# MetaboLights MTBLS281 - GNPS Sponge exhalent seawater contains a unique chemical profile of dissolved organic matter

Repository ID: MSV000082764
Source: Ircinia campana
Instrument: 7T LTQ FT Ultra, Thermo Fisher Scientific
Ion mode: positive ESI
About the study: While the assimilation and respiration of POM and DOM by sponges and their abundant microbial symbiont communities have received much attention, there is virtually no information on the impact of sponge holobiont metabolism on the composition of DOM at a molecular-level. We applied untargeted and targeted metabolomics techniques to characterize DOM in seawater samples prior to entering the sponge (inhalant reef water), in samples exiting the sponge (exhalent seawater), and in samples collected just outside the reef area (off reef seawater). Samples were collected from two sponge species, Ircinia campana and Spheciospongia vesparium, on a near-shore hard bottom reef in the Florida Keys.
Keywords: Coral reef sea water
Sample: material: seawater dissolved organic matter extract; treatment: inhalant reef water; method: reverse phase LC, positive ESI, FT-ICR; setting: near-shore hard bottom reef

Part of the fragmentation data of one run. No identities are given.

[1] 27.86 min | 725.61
Ion m/z = 708.508,707.184,704.741,697.385,689.645,683.360,681.513,681.010,679.465,665.433,644.248,596.302,579.026,576.341,565.924,562.167,521.351,507.283,472.470,467.079,450.264,445.126,431.082,400.400,377.074,331.232,330.217,246.941
relative abundance = 9,77,13,14,9,20,18,11,10,15,14,9,12,8,8,11,10,7,18,13,9,24,100,9,11,8,8,15

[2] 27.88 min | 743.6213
Ion m/z = 743.618,727.654,726.358,725.328,715.151,700.297,697.240,696.318,683.760,683.072,681.083,674.419,671.341,664.261,661.098,646.384,569.419,489.339,438.472,431.384,397.235,391.085,379.265,369.440,352.839,337.276,281.163,269.200
relative abundance = 48,14,48,100,17,19,24,9,9,13,10,12,14,16,23,13,32,24,9,26,27,14,9,14,22,19,12,9

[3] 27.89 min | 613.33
Ion m/z = 597.525,595.976,595.242,594.417,586.529,581.307,576.974,571.107,570.127,569.161,557.383,554.199,552.358,539.262,530.449,527.083,525.238,483.351,470.144,466.345,452.667,437.203,424.076,409.237,404.911,305.324,302.347,273.062
relative abundance = 13,21,100,42,11,20,10,29,9,57,13,17,10,19,10,12,10,19,9,14,10,14,9,11,17,16,12,9

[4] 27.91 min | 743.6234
Ion m/z = 727.442,726.223,717.295,709.236,701.217,700.234,695.227,686.544,685.159,672.306,664.318,657.508,655.473,579.186,557.232,543.127,532.314,490.437,481.496,445.378,444.500,406.182,401.321,399.127,396.175,394.104,365.266,317.226
relative abundance = 44,100,8,9,14,23,8,16,8,9,11,17,11,9,12,9,9,11,10,14,8,8,16,10,15,11,11,13

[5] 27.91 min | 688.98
Ion m/z = 671.249,670.358,661.085,659.330,657.330,652.147,645.350,644.744,644.204,643.346,641.380,633.259,628.659,624.440,617.522,608.243,607.216,585.009,560.301,552.262,516.996,489.114,431.231,426.411,396.391,367.162,338.390,310.264
relative abundance = 88,100,14,21,18,16,53,28,24,21,12,14,36,21,16,18,15,13,13,17,15,16,24,12,15,22,13,15

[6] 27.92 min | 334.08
Ion m/z = 317.193,316.159,315.188,307.114,306.080,305.229,302.171,298.146,297.160,292.109,291.200,290.211,289.158,288.094,287.117,275.136,274.149,273.113,272.067,270.085,263.226,262.220,259.271,248.110,246.209,245.157,234.122,206.127
relative abundance = 23,100,34,5,21,6,6,6,6,9,6,29,17,33,6,13,24,6,17,6,7,11,7,6,7,9,5,7

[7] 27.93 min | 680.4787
Ion m/z = 663.323,662.207,661.564,644.309,637.479,636.169,635.338,634.134,609.262,581.006,549.313,535.573,523.018,511.618,507.043,505.294,502.508,491.335,436.131,427.304,423.320,415.466,407.958,384.241,372.248,344.089,331.155,294.024
relative abundance = 100,49,30,48,14,47,9,24,13,11,9,17,9,9,19,21,9,54,10,11,28,15,10,10,18,10,9,10

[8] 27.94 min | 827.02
Ion m/z = 809.470,808.465,782.456,765.255,741.428,707.840,680.064,673.089,657.217,652.573,651.169,633.387,585.560,561.281,551.113,543.486,542.093,521.238,493.553,475.349,468.451,460.262,459.212,455.157,454.084,419.674,389.153,362.310
relative abundance = 48,38,100,22,26,28,30,45,27,31,35,26,32,37,24,22,22,33,23,24,30,43,40,53,40,27,28,40

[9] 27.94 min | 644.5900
Ion m/z = 627.297,626.572,625.971,617.508,613.073,609.005,603.128,601.158,600.361,598.354,585.322,584.228,575.873,559.304,484.338,483.345,469.112,447.516,435.963,431.985,429.791,407.181,388.151,363.058,357.285,346.173,336.044,254.110
relative abundance = 83,50,100,42,22,17,16,58,63,39,22,24,31,27,16,18,23,18,32,15,18,27,20,22,20,16,16,31

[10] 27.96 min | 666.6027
Ion m/z = 649.088,648.195,644.582,639.864,637.329,631.508,630.337,625.414,623.243,622.464,610.814,610.262,609.263,608.566,607.182,606.455,604.328,596.223,590.447,576.833,554.370,553.063,507.193,498.144,472.975,382.268,350.156,320.064
relative abundance = 29,40,10,16,12,15,18,18,17,18,16,100,68,18,19,11,11,9,11,11,40,28,13,16,10,28,9,16

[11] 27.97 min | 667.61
Ion m/z = 650.336,649.274,639.274,625.196,624.276,611.529,610.296,609.641,608.361,603.211,599.360,598.507,589.527,587.007,554.883,539.368,536.241,522.019,519.385,487.503,469.265,463.223,442.069,428.081,422.149,413.189,411.192,380.266
relative abundance = 82,100,68,32,25,27,21,19,28,17,22,36,24,17,19,31,19,28,38,16,15,16,19,30,29,20,27,19

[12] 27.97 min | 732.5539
Ion m/z = 715.321,714.356,696.334,688.265,687.300,686.178,684.306,664.311,663.739,605.613,605.066,594.153,586.242,582.318,579.591,572.844,552.272,478.197,472.489,468.818,432.302,410.934,408.179,403.244,373.116,368.258,365.994,354.351
relative abundance = 33,100,22,18,13,14,15,36,11,13,13,41,14,20,14,14,24,13,10,14,14,35,15,18,10,30,19,13

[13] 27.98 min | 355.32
Ion m/z = 338.149,337.121,331.965,331.068,328.212,327.110,318.997,314.196,313.168,312.116,311.107,310.065,309.190,296.119,295.201,283.917,128.978,110.959
relative abundance = 9,9,24,24,2,1,1,91,100,2,3,2,1,6,8,1,3,1

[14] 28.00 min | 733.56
Ion m/z = 716.436,715.900,715.042,701.349,697.123,695.087,692.413,689.494,673.299,671.428,651.089,613.184,605.391,598.850,597.311,587.262,559.503,541.515,535.012,530.476,457.105,450.323,413.180,410.898,395.172,371.322,369.232,275.154
relative abundance = 27,30,100,35,31,35,24,100,59,27,26,28,27,24,72,39,24,22,27,24,22,27,23,29,42,24,33,31

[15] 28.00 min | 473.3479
Ion m/z = 456.139,455.143,454.090,446.436,442.023,441.143,438.202,437.287,431.291,430.110,429.085,428.099,427.032,417.376,415.398,413.259,411.049,405.291,402.026,401.284,399.276,363.909,359.296,341.914,318.114,310.856,299.023,266.238
relative abundance = 20,44,12,3,5,7,4,5,66,8,12,6,8,3,4,100,6,3,3,5,4,3,4,3,3,3,4,4

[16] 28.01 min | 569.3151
Ion m/z = 569.312,552.072,551.146,550.244,540.182,533.999,533.155,528.141,526.224,525.132,524.150,523.317,522.537,511.299,510.266,509.187,501.308,496.314,468.541,467.540,465.272,443.304,352.259,330.173,305.199,276.146,249.160,190.916
relative abundance = 100,4,26,6,1,2,2,2,3,7,3,2,2,2,2,2,2,1,1,3,2,1,2,1,2,1,2,2

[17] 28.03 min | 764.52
Ion m/z = 747.309,746.402,732.447,719.090,704.498,653.413,651.252,650.118,647.238,627.095,602.081,561.935,533.324,514.945,507.555,458.260,444.652,440.072,432.322,430.181,425.405,420.268,419.200,417.152,406.159,375.135,358.020,333.001
relative abundance = 40,100,54,43,33,53,49,31,80,53,34,35,37,37,42,51,57,41,71,92,33,37,31,37,38,34,62,47

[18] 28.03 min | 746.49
Ion m/z = 729.146,718.737,717.184,710.302,703.733,702.472,687.291,686.553,668.548,667.984,663.387,652.534,642.253,620.447,589.195,587.985,512.416,428.317,424.276,416.217,403.347,401.139,396.989,382.268,341.064,332.135,323.741,304.131
relative abundance = 12,3,5,3,4,8,5,4,3,4,100,4,4,4,3,4,3,5,6,4,4,5,3,3,3,3,5,3

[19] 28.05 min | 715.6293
Ion m/z = 706.988,698.076,697.470,687.412,679.636,673.585,657.506,656.441,641.280,617.083,587.164,560.220,538.495,533.530,522.357,509.835,454.671,441.758,440.481,413.171,406.321,404.223,393.247,392.322,372.226,370.307,360.990,337.303
relative abundance = 45,43,100,70,51,28,30,93,30,37,38,33,31,23,42,28,23,30,36,24,26,40,32,25,44,46,37,25

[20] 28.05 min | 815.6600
Ion m/z = 799.537,797.301,779.248,774.742,773.337,771.228,768.992,757.487,725.520,724.812,683.328,665.012,655.420,613.520,581.056,577.264,528.677,521.353,495.282,484.007,480.034,473.112,460.996,448.331,435.424,409.134,323.192,274.993
relative abundance = 15,52,18,17,62,22,32,100,26,15,21,11,47,36,18,13,11,16,14,26,13,13,16,14,17,17,14,19

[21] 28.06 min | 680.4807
Ion m/z = 664.363,663.440,662.866,654.371,646.362,644.344,638.765,635.591,625.155,623.605,623.045,622.422,621.041,607.550,601.312,595.707,579.153,535.296,520.253,462.560,436.346,390.196,383.284,370.218,359.040,357.066,301.367,291.159
relative abundance = 73,100,71,28,33,26,21,30,23,22,28,36,32,28,21,25,34,30,21,21,21,25,29,30,23,23,22,22

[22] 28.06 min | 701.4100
Ion m/z = 692.277,683.254,682.707,665.736,665.044,657.537,654.961,641.152,633.231,630.278,619.319,612.379,586.825,579.410,560.973,559.283,539.380,511.330,470.399,467.229,466.236,451.229,383.914,367.146,366.311,352.167,331.905,260.911
relative abundance = 28,100,16,25,38,73,27,51,15,19,19,16,17,32,19,19,20,18,15,16,23,16,23,15,34,16,25,20

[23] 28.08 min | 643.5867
Ion m/z = 627.711,626.194,625.318,616.326,613.473,607.363,599.074,598.415,597.855,588.490,584.679,582.360,564.136,559.668,551.038,546.073,539.454,491.168,480.029,474.147,457.201,453.275,421.168,381.936,353.304,347.193,311.018,267.061
relative abundance = 9,39,100,18,9,11,19,15,11,10,10,9,11,9,10,11,11,8,9,9,10,9,9,11,9,11,10,9

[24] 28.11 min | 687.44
Ion m/z = 669.094,668.323,660.507,655.336,651.492,645.343,643.334,642.413,640.929,626.405,625.410,619.774,607.892,601.393,598.387,576.425,570.349,511.249,461.054,450.101,442.174,383.178,368.260,359.104,347.099,341.874,230.909,215.042
relative abundance = 100,24,8,14,13,24,18,13,10,18,18,16,16,11,9,14,12,8,11,19,12,15,9,8,15,8,9,11

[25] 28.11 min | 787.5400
Ion m/z = 769.600,759.342,745.003,727.173,725.560,714.743,685.422,684.866,665.642,664.737,664.201,663.223,627.129,612.175,611.452,608.074,607.467,593.223,584.028,526.332,525.104,503.342,500.151,490.327,485.328,425.133,402.217,291.334
relative abundance = 4,4,8,5,4,2,5,3,3,25,100,6,3,2,4,7,4,2,4,2,3,2,3,4,2,3,3,3

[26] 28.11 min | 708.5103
Ion m/z = 691.663,691.067,677.242,666.692,666.061,664.834,664.254,663.215,649.287,646.431,640.769,629.978,625.301,624.429,608.108,607.334,562.451,491.441,423.031,346.962,309.367
relative abundance = 2,8,1,1,1,6,100,7,3,1,2,1,2,1,11,2,2,1,1,1,1

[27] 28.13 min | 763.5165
Ion m/z = 745.996,745.314,727.036,725.263,721.118,716.827,706.939,703.472,667.092,666.105,632.529,627.494,626.840,617.324,604.369,603.482,598.979,576.449,539.156,532.559,501.249,427.242,421.174,409.316,382.975,375.295,373.313,249.237
relative abundance = 48,100,79,17,42,42,51,26,24,21,47,16,18,25,59,22,40,15,19,18,15,38,18,28,18,17,28,19

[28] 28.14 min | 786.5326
Ion m/z = 768.368,758.188,750.378,744.632,743.367,742.593,728.680,724.508,718.242,706.720,701.053,684.234,683.454,668.270,663.306,610.283,607.297,578.029,552.402,523.389,521.666,512.993,503.372,474.244,434.047,431.482,393.141,325.367
relative abundance = 3,2,2,6,1,2,2,2,1,1,1,1,3,1,100,1,10,2,1,1,2,1,2,2,2,1,1,2

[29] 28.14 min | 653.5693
Ion m/z = 636.185,635.279,622.880,621.020,609.242,607.399,593.135,581.296,563.382,557.996,537.123,508.219,507.443,492.163,485.343,449.113,435.398,407.365,400.969,389.032,383.371,299.354,292.695,287.982,246.991,232.933,219.219,187.125
relative abundance = 32,100,14,11,28,41,11,7,10,10,14,8,24,9,20,9,7,8,17,9,51,8,7,9,8,12,10,9

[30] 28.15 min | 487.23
Ion m/z = 478.803,470.143,469.185,468.205,459.199,458.387,457.860,457.145,456.086,455.163,445.252,444.118,443.134,442.075,428.298,427.106,414.133,411.342,407.257,402.301,399.260,386.231,376.878,367.266,358.972,275.089,270.283,193.034
relative abundance = 10,33,100,23,10,9,9,17,10,9,17,19,29,23,10,10,10,9,20,9,8,12,10,55,8,9,10,19

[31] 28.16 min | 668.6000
Ion m/z = 658.236,651.112,650.269,641.632,640.252,639.371,635.979,633.287,632.282,624.231,623.245,622.145,613.193,609.489,593.978,585.063,582.474,555.082,554.462,513.898,507.200,493.603,463.500,454.137,423.184,349.229,328.037,279.231
relative abundance = 15,54,100,42,14,27,21,29,27,49,16,35,34,25,28,18,15,17,12,13,12,30,14,13,15,18,14,17

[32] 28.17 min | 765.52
Ion m/z = 765.518,756.011,747.512,746.784,737.336,734.395,729.599,727.646,721.920,719.530,705.348,697.410,678.822,659.415,646.415,619.591,611.622,605.588,588.405,556.906,540.083,469.228,459.477,453.866,443.400,413.367,400.897,369.322
relative abundance = 72,19,100,49,18,26,29,31,31,19,44,29,39,17,21,19,19,17,20,17,19,16,31,27,17,41,17,29

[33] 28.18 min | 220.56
Ion m/z = 206.031,205.133,204.025,203.087,202.049,193.107,192.016,191.085,189.121,180.072,179.082,177.978,177.025,176.128,175.075,165.080,164.014,162.952,162.054,161.021,160.006,150.960,150.097,148.900,148.134,137.071,136.054,134.119
relative abundance = 5,10,25,100,72,14,13,8,5,8,23,24,19,23,12,8,19,11,20,17,16,10,8,9,7,6,5,5

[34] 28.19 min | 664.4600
Ion m/z = 647.240,646.355,608.278,607.228,552.199,551.235,496.282,495.298
relative abundance = 1,3,100,62,41,25,5,3

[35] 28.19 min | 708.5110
Ion m/z = 691.171,690.510,689.811,664.498,663.313,662.421,607.376,411.043
relative abundance = 3,2,1,1,100,1,16,1

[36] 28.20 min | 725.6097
Ion m/z = 708.496,707.667,707.124,699.163,695.358,692.848,683.610,682.037,668.222,667.135,657.408,653.406,645.085,635.177,565.510,514.150,513.409,509.368,471.263,449.079,445.185,431.055,400.225,397.406,381.193,375.344,347.106,301.122
relative abundance = 10,17,28,9,6,6,8,25,7,7,11,13,6,7,7,6,9,8,11,27,10,100,7,6,11,7,13,8

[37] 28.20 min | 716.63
Ion m/z = 699.260,698.136,685.140,680.723,653.393,620.478,619.313,614.948,614.176,599.213,591.323,583.304,544.459,543.437,535.191,519.364,483.283,463.428,459.237,456.434,443.395,426.006,416.316,405.151,403.353,396.007,347.315,284.302
relative abundance = 45,100,13,20,21,10,10,33,11,12,9,10,15,23,20,17,17,15,18,25,12,11,19,20,20,23,11,13

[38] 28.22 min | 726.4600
Ion m/z = 724.377,709.256,708.317,698.292,694.447,683.565,682.588,680.150,666.793,642.310,596.320,594.316,592.596,473.210,450.076,448.992,445.450,432.110,431.070,419.239,377.071,362.041,351.152,349.152,348.131,314.320,306.801,233.141
relative abundance = 10,19,53,13,9,10,38,6,8,10,8,13,8,20,6,12,7,57,100,9,7,7,7,7,9,7,7,6

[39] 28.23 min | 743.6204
Ion m/z = 727.647,726.236,725.370,724.750,715.524,712.321,707.510,700.404,685.488,675.376,671.290,664.295,656.472,651.199,636.322,635.196,617.341,607.516,580.530,489.395,486.200,476.158,455.195,414.258,405.316,377.089,375.264,320.164
relative abundance = 7,28,100,12,13,10,9,12,8,8,9,10,15,11,9,9,8,8,7,10,7,10,7,8,10,14,11,10

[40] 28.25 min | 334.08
Ion m/z = 317.157,316.114,315.171,306.018,305.161,303.204,291.987,291.264,290.201,289.050,288.156,287.069,277.097,276.175,275.040,274.192,272.994,272.095,262.134,260.098,259.164,247.161,231.156,220.145,217.189,191.048,188.139
relative abundance = 27,100,44,27,12,9,6,12,27,18,29,10,6,11,15,17,10,17,6,8,6,7,7,9,5,7,9

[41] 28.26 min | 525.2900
Ion m/z = 509.505,508.225,507.210,498.512,497.402,489.148,483.177,482.249,481.336,479.945,471.373,467.395,465.212,463.320,457.125,437.113,399.293,392.896,389.370,387.377,382.969,380.113,379.104,356.177,346.928,323.364,287.287,229.125
relative abundance = 9,40,100,7,11,31,9,19,36,14,9,8,18,10,8,9,8,8,10,6,8,7,6,11,7,7,6,9

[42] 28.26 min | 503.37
Ion m/z = 487.194,486.176,485.131,476.366,475.323,473.168,468.268,461.200,460.237,459.195,456.904,445.215,444.399,443.235,435.431,423.236,403.196,401.215,391.287,387.251,357.188,330.201,321.241,301.212,271.301,249.067,207.109,192.872
relative abundance = 100,57,83,11,29,10,7,22,27,16,17,17,14,23,16,16,8,10,20,7,13,8,7,8,10,7,18,20

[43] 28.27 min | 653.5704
Ion m/z = 637.148,636.195,627.542,622.222,618.669,610.435,609.416,595.459,580.360,579.555,557.157,541.841,530.456,529.293,463.247,441.160,439.316,416.507,384.316,383.253,368.990,356.371,355.417,333.275,323.135,319.382,289.238,233.229
relative abundance = 53,100,21,12,16,53,15,20,21,17,14,12,12,18,15,20,16,12,35,65,13,21,15,11,15,12,17,15

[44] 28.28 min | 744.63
Ion m/z = 728.498,727.229,726.354,717.451,708.398,697.544,686.289,684.608,676.384,663.255,643.494,632.017,624.885,618.364,617.169,578.532,558.166,555.198,497.491,474.059,471.146,448.115,427.315,417.061,410.378,404.038,385.221,344.970
relative abundance = 26,37,100,17,18,11,14,16,15,11,11,15,19,32,12,11,26,11,16,11,17,10,20,14,19,13,21,13

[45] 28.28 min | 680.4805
Ion m/z = 663.312,662.281,661.431,652.288,641.226,637.308,636.407,635.221,634.274,622.350,620.681,617.289,591.365,566.600,565.264,563.437,552.303,548.105,508.341,495.310,491.341,437.963,379.281,375.338,359.322,286.265,219.236,216.001
relative abundance = 100,92,13,21,13,23,23,42,35,21,18,18,18,14,16,14,24,13,29,15,17,22,18,14,10,15,20,11

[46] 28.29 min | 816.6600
Ion m/z = 800.231,797.918,785.473,774.734,772.262,771.202,762.143,758.255,757.250,748.101,726.502,700.736,690.075,686.215,679.995,670.427,664.747,656.355,551.154,506.195,500.166,491.247,490.069,487.479,463.937,420.058,412.806,358.095
relative abundance = 30,65,22,42,40,15,28,100,39,21,18,35,34,16,17,14,17,21,18,44,24,16,20,17,15,17,14,16

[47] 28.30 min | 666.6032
Ion m/z = 649.427,648.345,635.010,631.154,623.363,622.221,620.381,610.275,609.384,608.768,607.230,606.129,605.452,602.463,594.144,592.144,550.226,549.353,520.157,489.412,467.718,448.241,392.370,387.765,377.412,359.363,332.261,318.012
relative abundance = 100,87,25,21,35,58,14,97,63,25,14,14,18,25,19,14,16,26,15,16,16,16,17,16,23,16,17,24

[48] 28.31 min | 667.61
Ion m/z = 659.468,650.233,649.406,639.180,624.100,623.242,613.481,611.264,605.211,603.493,593.385,582.318,555.319,552.325,551.085,521.184,517.447,505.337,499.367,472.898,463.103,435.188,421.216,393.240,389.206,372.153,371.129,294.143
relative abundance = 12,100,73,15,68,31,12,14,17,13,14,12,25,18,20,15,13,12,18,14,14,14,24,15,15,11,12,12

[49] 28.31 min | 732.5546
Ion m/z = 714.483,703.279,696.919,688.399,687.491,686.913,671.164,662.214,642.403,630.156,617.405,609.089,604.328,585.455,574.398,567.154,554.664,546.637,515.880,514.433,513.170,506.878,494.345,452.311,404.285,388.302,373.148,338.342
relative abundance = 100,30,23,23,20,20,19,24,19,31,18,18,42,51,17,20,30,19,24,31,35,33,16,29,31,28,19,34

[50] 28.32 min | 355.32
Ion m/z = 338.084,337.196,332.028,331.033,328.297,327.069,325.212,324.183,320.041,314.146,313.163,312.088,311.076,310.201,309.000,298.037,296.979,296.193,295.110,291.196,283.138,270.292,268.153,252.255,242.208,216.107,128.942,111.091
relative abundance = 11,10,30,19,3,3,1,1,1,100,85,3,3,4,1,1,1,14,8,2,2,1,1,1,1,1,3,1

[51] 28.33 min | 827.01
Ion m/z = 809.347,808.394,788.695,782.485,764.611,740.575,699.143,696.482,681.337,653.448,618.366,585.341,569.050,564.898,533.088,484.386,481.417,473.887,463.339,439.320,426.300,421.382,419.995,411.117,407.149,402.155,356.301,307.151
relative abundance = 100,63,29,24,27,45,46,25,37,36,21,28,24,22,20,25,22,21,44,30,27,43,40,25,25,22,22,39
